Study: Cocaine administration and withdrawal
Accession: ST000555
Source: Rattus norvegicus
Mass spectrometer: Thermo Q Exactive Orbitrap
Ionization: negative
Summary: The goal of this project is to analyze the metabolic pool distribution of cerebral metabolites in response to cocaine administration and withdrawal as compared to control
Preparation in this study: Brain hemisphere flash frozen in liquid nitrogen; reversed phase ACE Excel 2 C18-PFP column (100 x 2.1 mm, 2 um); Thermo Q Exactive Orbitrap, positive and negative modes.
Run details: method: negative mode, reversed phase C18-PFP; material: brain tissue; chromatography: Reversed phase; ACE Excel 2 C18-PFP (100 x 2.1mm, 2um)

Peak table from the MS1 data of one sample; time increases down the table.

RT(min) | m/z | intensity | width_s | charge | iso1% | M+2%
6.00 | 683.7 | 6.2e3 | 3 | - | - | -
6.00 | 962.3 | 1.7e4 | 4 | 1 | 51 | -
6.00 | 960.6 | 1.6e4 | 4 | - | - | -
6.00 | 427.0 | 1.3e4 | 5 | - | - | -
6.00 | 846.0 | 1.2e4 | 5 | - | - | -
6.00 | 310.4 | 9.6e3 | 5 | - | - | -
6.00 | 453.5 | 9.2e3 | 3 | - | - | -
6.00 | 535.5 | 8.5e3 | 6 | - | - | -
6.00 | 433.3 | 7.7e3 | 2 | - | - | -
6.00 | 422.0 | 5.6e3 | 4 | - | - | -
6.01 | 517.5 | 3.1e4 | 18 | - | - | -
6.01 | 982.7 | 1.2e4 | 7 | 1 | 68 | -
6.01 | 706.9 | 1.1e4 | 3 | - | - | -
6.01 | 992.7 | 7.2e3 | 7 | - | - | -
6.01 | 487.5 | 6.4e3 | 5 | - | - | -
6.01 | 751.4 | 6.0e3 | 4 | - | - | -
6.02 | 956.3 | 3.6e4 | 7 | - | - | -
6.02 | 371.0 | 1.6e4 | 3 | - | - | -
6.02 | 926.3 | 1.3e4 | 7 | - | - | -
6.02 | 773.5 | 1.3e4 | 10 | 1 | 69 | -
6.02 | 968.0 | 1.1e4 | 3 | - | - | -
6.02 | 183.1 | 8.9e3 | 3 | - | - | -
6.02 | 756.6 | 8.7e3 | 4 | - | - | -
6.02 | 678.8 | 8.2e3 | 3 | - | - | -
6.02 | 825.5 | 6.9e3 | 3 | - | - | -
6.03 | 904.3 | 2.5e4 | 24 | - | - | -
6.03 | 631.7 | 2.0e4 | 4 | - | - | -
6.03 | 995.7 | 1.4e4 | 3 | 1 | 30 | -
6.03 | 706.5 | 1.4e4 | 11 | - | - | -
6.03 | 846.9 | 1.4e4 | 2 | - | - | -
6.03 | 928.2 | 1.3e4 | 4 | - | - | -
6.03 | 870.7 | 1.2e4 | 8 | - | - | -
6.03 | 783.2 | 1.1e4 | 6 | 1 | 52 | -
6.03 | 229.0 | 1.1e4 | 7 | - | - | -
6.03 | 801.3 | 1.0e4 | 5 | - | - | -
6.03 | 730.6 | 1.0e4 | 4 | - | - | -
6.03 | 694.4 | 8.7e3 | 9 | - | - | -
6.03 | 793.0 | 7.1e3 | 5 | - | - | -
6.03 | 810.6 | 3.5e4 | 12 | - | - | -
6.03 | 173.0 | 1.8e4 | 12 | - | - | -
